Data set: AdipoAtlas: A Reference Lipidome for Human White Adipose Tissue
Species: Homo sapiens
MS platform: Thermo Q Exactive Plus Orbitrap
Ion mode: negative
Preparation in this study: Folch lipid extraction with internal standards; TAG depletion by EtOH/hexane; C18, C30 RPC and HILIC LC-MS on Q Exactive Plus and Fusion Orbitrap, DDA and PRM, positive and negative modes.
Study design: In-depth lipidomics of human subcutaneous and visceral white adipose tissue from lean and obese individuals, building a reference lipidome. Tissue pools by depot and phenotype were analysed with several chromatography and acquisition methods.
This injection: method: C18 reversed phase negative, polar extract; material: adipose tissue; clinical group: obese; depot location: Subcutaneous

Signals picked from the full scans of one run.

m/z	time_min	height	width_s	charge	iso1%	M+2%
570.837	22.93	4.9e4	89	-	-	-
127.040	22.93	3.4e4	6	-	-	-
527.871	22.93	3.3e4	76	-	-	-
588.897	22.94	8.2e5	109	-	-	-
158.975	22.94	4.8e5	19	-	-	-
374.906	22.94	4.3e5	151	-	-	-
656.885	22.94	3.9e5	102	-	-	-
510.881	22.94	3.9e5	115	-	-	-
582.880	22.94	3.6e5	121	-	-	-
578.869	22.94	3.0e5	94	1	11	31
498.916	22.94	1.4e5	127	1	19	-
444.891	22.94	1.4e5	145	-	-	-
718.855	22.94	1.3e5	112	-	-	-
500.852	22.94	7.5e4	107	-	-	-
568.840	22.94	7.0e4	92	-	-	-
526.855	22.94	5.6e4	95	-	-	-
1026.819	22.94	4.5e4	10	-	-	-
380.863	22.94	3.5e4	86	-	-	-
134.865	22.95	1.0e6	4	-	-	-
646.856	22.95	1.9e5	101	-	-	-
537.900	22.95	7.7e4	92	-	-	-
506.861	22.95	4.9e4	59	-	-	-
458.868	22.95	4.5e4	121	-	-	-
101.934	22.95	3.9e4	39	-	-	-
116.928	22.95	6.0e4	187	-	-	-
589.901	22.97	8.8e4	104	-	-	-
704.815	22.97	4.1e4	53	-	-	-
134.865	23.00	1.0e6	8	-	-	-
928.834	23.00	3.8e4	54	-	-	-
1027.822	23.00	3.2e4	9	-	-	-
714.843	23.01	1.1e5	90	-	-	-
432.865	23.01	7.1e4	79	-	-	-
205.014	23.01	5.8e4	31	-	-	-
158.978	23.01	1.1e6	13	-	-	-
112.983	23.01	4.2e4	3	-	-	-
165.979	23.03	2.0e5	378	-	-	-
434.862	23.03	4.9e4	101	-	-	-
850.818	23.05	4.8e4	75	-	-	-
740.846	23.05	4.7e4	80	-	-	-
112.999	23.05	4.3e4	14	-	-	-
702.878	23.06	4.7e4	37	-	-	-
134.865	23.08	9.2e5	9	-	-	-
160.976	23.08	1.7e5	3	-	-	-
181.976	23.08	3.9e4	8	-	-	-
860.847	23.14	8.0e4	80	-	-	-
634.890	23.14	7.7e4	119	-	-	-
172.929	23.14	3.9e4	89	-	-	-
134.865	23.18	9.3e5	4	-	-	-
724.872	23.18	2.3e5	81	-	-	-
792.860	23.18	1.2e5	81	-	-	-
782.831	23.18	7.2e4	83	-	-	-
672.859	23.18	7.0e4	111	-	-	-
204.017	23.18	4.4e4	56	-	-	-
662.829	23.18	3.8e4	19	-	-	-
150.002	23.18	3.7e4	54	-	-	-
848.771	23.18	3.1e4	9	-	-	-
134.866	23.19	8.8e5	4	-	-	-
134.047	23.19	4.4e4	101	-	-	-
204.940	23.21	3.5e4	81	-	-	-
160.976	23.21	1.7e5	22	-	-	-
112.999	23.21	4.2e4	8	-	-	-
590.902	23.22	3.9e4	90	-	-	-
134.865	23.27	8.9e5	14	-	-	-
638.824	23.27	3.1e4	55	-	-	-
216.937	23.30	5.5e4	27	-	-	-
511.884	23.30	3.8e4	91	-	-	-
158.978	23.33	1.1e6	14	-	-	-
181.976	23.33	4.7e4	15	-	-	-
181.976	23.37	3.4e4	3	-	-	-
496.949	23.40	3.5e4	86	-	-	-
112.999	23.45	3.9e4	15	-	-	-
1309.916	23.45	3.2e4	18	-	-	-
648.853	23.46	6.0e4	101	-	-	-
716.840	23.46	3.5e4	82	-	-	-
488.887	23.49	3.6e4	7	-	-	-
181.976	23.50	3.9e4	7	-	-	-
137.024	23.53	8.7e4	226	-	-	-
112.999	23.53	3.7e4	8	-	-	-
1324.936	23.55	3.9e4	17	-	-	-
205.014	23.59	4.0e4	11	-	-	-
127.040	23.60	3.1e4	10	-	-	-
160.976	23.62	1.6e5	11	-	-	-
158.978	23.63	1.1e6	17	-	-	-
1323.932	23.63	6.2e4	16	-	-	-
181.976	23.64	3.4e4	5	-	-	-
205.014	23.67	6.0e4	11	-	-	-
181.976	23.68	4.0e4	3	-	-	-
160.976	23.70	1.6e5	4	-	-	-
181.976	23.72	3.3e4	2	-	-	-
160.976	23.77	1.6e5	6	-	-	-
181.976	23.80	3.5e4	6	-	-	-
1337.948	23.83	3.1e4	22	1	79	-
160.976	23.85	1.6e5	3	-	-	-
112.999	23.87	4.1e4	13	-	-	-
112.983	23.89	4.4e4	4	-	-	-
112.983	23.91	5.4e4	10	-	-	-
702.878	23.93	3.5e4	21	-	-	-
454.927	23.95	4.7e4	136	-	-	-
850.818	23.96	3.4e4	17	-	-	-
854.830	23.97	3.7e4	16	-	-	-
157.872	23.97	3.5e4	77	-	-	-
648.853	23.97	5.3e4	17	-	-	-
740.846	23.98	4.2e4	18	-	-	-
636.827	23.98	3.8e4	20	-	-	-
160.976	23.99	1.6e5	8	-	-	-
792.860	24.00	1.1e5	18	-	-	-
263.877	24.00	5.0e4	16	-	-	-
928.834	24.00	3.1e4	18	-	-	-
239.129	24.00	3.1e4	24	-	-	-
782.831	24.01	6.0e4	19	-	-	-
181.976	24.04	3.5e4	7	-	-	-
160.976	24.07	1.7e5	5	-	-	-
205.014	24.11	6.2e4	6	-	-	-
160.976	24.12	1.9e5	3	1	6	-
181.976	24.14	3.5e4	3	-	-	-
138.987	24.16	5.8e4	20	-	-	-
160.976	24.16	1.9e5	3	-	-	-
204.124	24.16	1.1e5	27	-	-	-
226.966	24.17	6.0e5	221	-	-	-
205.014	24.17	6.9e4	4	-	-	-
105.017	24.18	9.4e4	22	-	-	-
204.017	24.19	5.3e4	16	-	-	-
205.014	24.21	7.0e4	9	-	-	-
104.021	24.22	5.1e4	20	-	-	-
160.976	24.24	2.0e5	5	-	-	-
160.976	24.28	1.9e5	9	-	-	-
112.999	24.31	3.9e4	7	-	-	-
181.976	24.32	3.6e4	6	-	-	-
428.961	24.37	3.9e4	23	-	-	-
656.885	24.38	3.9e5	21	-	-	-
672.859	24.38	8.0e4	20	-	-	-
786.843	24.38	6.0e4	20	-	-	-
640.839	24.38	5.7e4	17	-	-	-
761.597	24.38	5.4e4	33	1	68	-
740.846	24.38	4.9e4	19	-	-	-
502.849	24.38	4.8e4	20	-	-	-
928.835	24.38	4.6e4	17	-	-	-
594.843	24.38	4.3e4	21	-	-	-
370.886	24.38	3.2e4	26	-	-	-
724.872	24.41	2.1e5	20	-	-	-
860.847	24.41	6.5e4	19	-	-	-
537.900	24.41	6.2e4	20	-	-	-
556.874	24.41	3.8e4	20	-	-	-
590.902	24.41	3.7e4	20	-	-	-
808.833	24.41	3.5e4	18	-	-	-
181.976	24.41	3.1e4	4	-	-	-
112.999	24.42	3.9e4	17	-	-	-
160.976	24.43	1.7e5	2	-	-	-
522.914	24.43	4.4e4	23	-	-	-
488.887	24.43	3.5e4	22	-	-	-
434.862	24.44	4.1e4	22	-	-	-
127.040	24.44	3.1e4	3	-	-	-
442.894	24.45	3.9e5	26	-	-	-
298.887	24.45	6.2e4	27	-	-	-
323.909	24.45	3.4e4	22	-	-	-
160.976	24.46	1.8e5	5	-	-	-
498.916	24.46	1.3e5	24	-	-	-
401.925	24.46	8.0e4	23	-	-	-
580.865	24.46	8.0e4	19	-	-	-
650.868	24.47	1.6e5	21	1	17	-
504.864	24.47	7.4e4	23	-	-	-
458.868	24.47	4.1e4	23	-	-	-
116.921	24.48	3.5e4	26	-	-	-
588.897	24.48	7.8e5	22	1	11	-
582.881	24.48	2.4e5	22	-	-	-
646.856	24.48	1.6e5	20	1	12	-
536.884	24.48	1.3e5	25	-	-	-
444.891	24.48	1.3e5	24	-	-	-
792.860	24.48	1.2e5	19	1	16	-
568.840	24.48	6.2e4	20	-	-	-
605.888	24.48	4.8e4	19	-	-	-
636.827	24.48	4.7e4	17	-	-	-
594.854	24.48	4.7e4	20	1	58	-
570.837	24.48	3.8e4	18	-	-	-
708.826	24.48	3.6e4	19	-	-	-
515.896	24.48	3.5e4	25	-	-	-
598.854	24.48	3.1e4	19	-	-	-
512.878	24.49	1.1e5	22	-	-	-
366.874	24.50	4.1e4	22	-	-	-
390.881	24.50	3.3e4	23	-	-	-
432.865	24.52	5.6e4	22	-	-	-
704.815	24.52	3.5e4	17	-	-	-
520.910	24.53	1.1e6	23	-	-	-
510.881	24.53	3.3e5	22	-	-	-
566.903	24.53	1.2e5	22	-	-	-
634.890	24.53	7.6e4	21	1	24	-
500.852	24.53	7.1e4	21	-	-	-
782.831	24.53	6.9e4	19	-	-	-
572.851	24.53	6.2e4	21	-	-	-
364.877	24.53	5.8e4	26	-	-	-
648.853	24.53	5.2e4	19	-	-	-
263.877	24.53	4.7e4	17	-	-	-
716.840	24.53	3.9e4	19	-	-	-
530.867	24.53	3.8e4	19	-	-	-
134.865	24.54	8.1e5	29	-	-	-
420.899	24.54	4.2e4	22	-	-	-
526.866	24.55	5.2e4	24	-	-	-
578.869	24.55	2.7e5	21	1	12	-
714.843	24.55	1.2e5	19	1	11	-
469.913	24.55	7.3e4	23	-	-	-
850.818	24.55	4.1e4	18	-	-	-
375.910	24.55	3.2e4	23	-	-	-
604.871	24.56	1.2e5	21	-	-	-
521.913	24.56	1.1e5	23	-	-	-
718.855	24.56	1.0e5	20	1	16	-
657.888	24.56	5.6e4	19	-	-	-
702.878	24.56	4.4e4	19	-	-	-
725.876	24.56	4.0e4	19	-	-	-
776.813	24.56	3.1e4	14	-	-	-
526.855	24.57	4.8e4	22	-	-	-
181.976	24.62	4.1e4	16	-	-	-
205.014	24.68	7.8e4	6	-	-	-
204.017	24.68	5.3e4	17	-	-	-
181.976	24.70	3.9e4	4	-	-	-
127.040	24.72	3.2e4	29	-	-	-
133.012	24.73	4.4e4	20	-	-	-
160.976	24.74	2.2e5	21	-	-	-
112.982	24.76	4.0e4	3	-	-	-
181.976	24.77	3.7e4	2	-	-	-
205.014	24.80	6.4e4	11	-	-	-
132.981	24.80	3.1e4	22	-	-	-
181.976	24.81	4.1e4	3	-	-	-
181.976	24.84	3.5e4	4	-	-	-
181.976	24.93	3.4e4	5	-	-	-
160.976	24.99	1.7e5	2	-	-	-
181.976	25.01	3.7e4	10	-	-	-
860.847	25.14	7.6e4	126	-	-	-
638.824	25.16	3.6e4	24	-	-	-
706.812	25.16	3.1e4	18	-	-	-
187.942	25.17	8.0e4	455	-	-	-
526.855	25.17	5.8e4	107	-	-	-
434.862	25.17	5.2e4	151	-	-	-
181.976	25.19	4.3e4	5	-	-	-
112.999	25.20	4.5e4	61	-	-	-
146.983	25.20	3.1e4	127	-	-	-
134.865	25.23	9.3e5	22	-	-	-
386.939	25.23	5.8e4	163	-	-	-
564.936	25.23	4.1e4	22	-	-	-
205.014	25.23	3.3e4	9	-	-	-
500.913	25.24	3.1e4	22	-	-	-
391.896	25.26	3.9e4	43	-	-	-
160.976	25.28	2.1e5	4	-	-	-
181.976	25.29	4.0e4	10	-	-	-
205.014	25.31	4.0e4	5	-	-	-
137.024	25.34	9.0e4	165	-	-	-
160.976	25.36	1.9e5	4	-	-	-
160.976	25.39	2.0e5	2	-	-	-
716.840	25.39	5.2e4	39	-	-	-
657.888	25.40	5.8e4	157	-	-	-
205.014	25.40	3.6e4	9	-	-	-
299.919	25.43	5.5e4	315	-	-	-
160.976	25.48	2.0e5	6	-	-	-
231.931	25.48	1.9e5	506	1	8	-
205.014	25.50	3.2e4	11	-	-	-
160.976	25.54	1.9e5	8	-	-	-
725.876	25.54	3.6e4	54	-	-	-
928.834	25.55	4.8e4	32	-	-	-
112.983	25.63	4.2e4	5	-	-	-
181.976	25.66	4.0e4	15	-	-	-
157.871	25.67	3.0e4	16	-	-	-
160.976	25.70	2.0e5	11	-	-	-
292.987	25.70	5.9e4	154	-	-	-
181.976	25.71	3.5e4	5	-	-	-
157.872	25.72	3.4e4	59	-	-	-
265.950	25.74	9.1e4	159	-	-	-
322.893	25.76	3.3e4	58	-	-	-
134.865	25.78	9.7e5	37	-	-	-
205.014	25.82	3.6e4	17	-	-	-
537.900	25.82	7.5e4	158	-	-	-
306.919	25.83	7.5e5	163	-	-	-
374.906	25.83	4.6e5	161	-	-	-
453.926	25.83	1.6e5	161	-	-	-
364.877	25.83	7.7e4	156	-	-	-
850.818	25.83	5.4e4	156	-	-	-
624.861	25.83	3.7e4	59	-	-	-
442.894	25.84	4.7e5	159	1	8	-
578.869	25.84	3.6e5	157	-	-	-
646.856	25.84	2.2e5	157	1	16	-
376.903	25.84	1.6e5	159	-	-	-
568.840	25.84	8.0e4	140	-	-	-
594.842	25.84	6.4e4	47	-	-	-
605.888	25.84	6.0e4	123	-	-	-
458.868	25.84	5.1e4	133	-	-	-
174.002	25.84	3.1e4	41	-	-	-
228.903	25.87	6.8e4	158	-	-	-
360.974	25.88	5.7e4	158	-	-	-
459.884	25.88	3.2e4	29	-	-	-
139.007	25.92	3.4e5	566	-	-	-
181.976	25.93	3.5e4	9	-	-	-
181.976	25.99	4.3e4	5	-	-	-
134.865	26.00	9.3e5	30	-	-	-
511.884	26.02	4.3e4	157	-	-	-
104.954	26.04	2.2e5	358	-	-	-
488.887	26.04	4.6e4	151	-	-	-
714.844	26.08	1.3e5	156	-	-	-
570.837	26.08	4.8e4	151	-	-	-
181.976	26.08	4.5e4	6	-	-	-
224.999	26.08	3.3e4	156	-	-	-
579.872	26.11	3.8e4	143	-	-	-
134.865	26.14	1.0e6	15	-	-	-
428.961	26.14	4.4e4	159	-	-	-
367.906	26.14	3.3e4	17	-	-	-
648.853	26.16	6.5e4	156	-	-	-
556.874	26.16	5.1e4	126	-	-	-
181.976	26.16	3.9e4	6	-	-	-
205.014	26.16	3.2e4	8	-	-	-
500.852	26.17	8.5e4	155	-	-	-
454.927	26.17	6.1e4	159	-	-	-
296.890	26.18	1.2e5	160	-	-	-
496.949	26.18	4.3e4	150	-	-	-
112.999	26.18	4.1e4	28	-	-	-
160.976	26.22	2.0e5	8	-	-	-
636.828	26.25	5.8e4	133	-	-	-
704.815	26.26	4.5e4	56	-	-	-
181.976	26.26	3.7e4	8	-	-	-
308.916	26.27	2.3e5	163	-	-	-
240.929	26.28	1.9e5	163	-	-	-
160.976	26.30	2.0e5	2	-	-	-
390.881	26.31	3.9e4	103	-	-	-
134.865	26.33	9.7e5	12	-	-	-
160.976	26.33	1.8e5	3	-	-	-
172.941	26.33	4.5e4	159	-	-	-
228.963	26.34	1.0e5	163	-	-	-
134.865	26.38	1.0e6	13	-	-	-
181.976	26.38	4.3e4	14	-	-	-
205.014	26.42	3.7e4	20	-	-	-
238.932	26.46	5.8e5	165	-	-	-
512.878	26.46	1.4e5	158	-	-	-
170.944	26.46	1.3e5	163	-	-	-
673.875	26.48	3.5e4	30	-	-	-
918.806	26.49	3.8e4	20	-	-	-
160.976	26.50	2.2e5	13	-	-	-
186.981	26.53	5.3e4	269	-	-	-
469.913	26.59	1.0e5	158	-	-	-
134.865	26.61	1.0e6	13	-	-	-
662.830	26.61	4.1e4	40	-	-	-
531.883	26.63	3.8e4	10	-	-	-
134.865	26.66	1.0e6	6	-	-	-
160.976	26.66	2.1e5	12	-	-	-
432.865	26.66	7.0e4	156	-	-	-
112.988	26.66	6.0e4	5	-	-	-
317.951	26.67	1.9e5	351	-	-	-
444.891	26.74	1.5e5	160	-	-	-
435.894	26.74	3.1e4	57	-	-	-
502.850	26.75	5.7e4	156	-	-	-
366.874	26.78	5.1e4	119	-	-	-
307.922	26.78	4.4e4	139	-	-	-
134.865	26.78	1.1e6	6	-	-	-
401.925	26.78	1.1e5	158	-	-	-
318.952	26.81	7.3e4	309	-	-	-
181.976	26.81	5.0e4	30	-	-	-
527.871	26.85	3.6e4	62	-	-	-
160.976	26.85	2.1e5	5	-	-	-
298.887	26.86	8.6e4	159	-	-	-
174.952	26.87	3.1e4	16	-	-	-
134.865	26.90	1.1e6	10	-	-	-
160.976	26.90	2.1e5	5	-	-	-
116.921	26.91	3.8e4	108	-	-	-
385.939	26.93	1.4e5	198	-	-	-
580.865	26.94	1.0e5	157	-	-	-
160.976	26.97	2.4e5	5	-	-	-
174.952	26.98	3.2e4	10	-	-	-
312.875	27.00	3.5e4	76	-	-	-
205.014	27.01	3.7e4	31	-	-	-
157.012	27.04	1.6e5	442	-	-	-
134.865	27.06	1.1e6	5	-	-	-
160.976	27.08	1.9e5	4	-	-	-
230.900	27.09	4.8e4	157	-	-	-
115.921	27.10	2.7e5	65	-	-	-
127.040	27.10	3.1e4	4	-	-	-
121.913	27.14	3.3e4	32	-	-	-
172.958	27.15	5.2e4	13	-	-	-
181.976	27.15	4.1e4	8	-	-	-
244.888	27.16	3.4e4	54	-	-	-
197.963	27.16	1.0e5	155	-	-	-
159.976	27.16	5.4e4	159	-	-	-
155.874	27.17	9.5e4	164	-	-	-
438.874	27.17	4.8e4	94	-	-	-
157.872	27.18	4.7e4	31	-	-	-
134.865	27.20	1.1e6	9	-	-	-
160.976	27.24	2.0e5	5	-	-	-
572.851	27.27	1.2e5	122	-	-	-
642.836	27.27	3.7e4	24	-	-	-
134.865	27.30	1.1e6	4	-	-	-
160.976	27.30	2.0e5	4	-	-	-
323.909	27.30	4.5e4	104	-	-	-
375.910	27.32	3.3e4	156	-	-	-
174.952	27.34	3.5e4	10	-	-	-
504.864	27.36	1.5e5	120	-	-	-
333.938	27.36	1.4e5	158	-	-	-
469.873	27.36	3.4e4	53	-	-	-
599.871	27.36	3.1e4	25	-	-	-
335.896	27.38	4.5e4	21	-	-	-
595.859	27.38	3.6e4	9	-	-	-
451.292	27.39	9.7e4	14	1	22	-
574.848	27.39	4.8e4	89	-	-	-
160.976	27.41	2.1e5	6	-	-	-
339.911	27.41	3.1e4	25	-	-	-
510.881	27.42	4.3e5	158	-	-	-
368.889	27.42	1.8e5	118	-	-	-
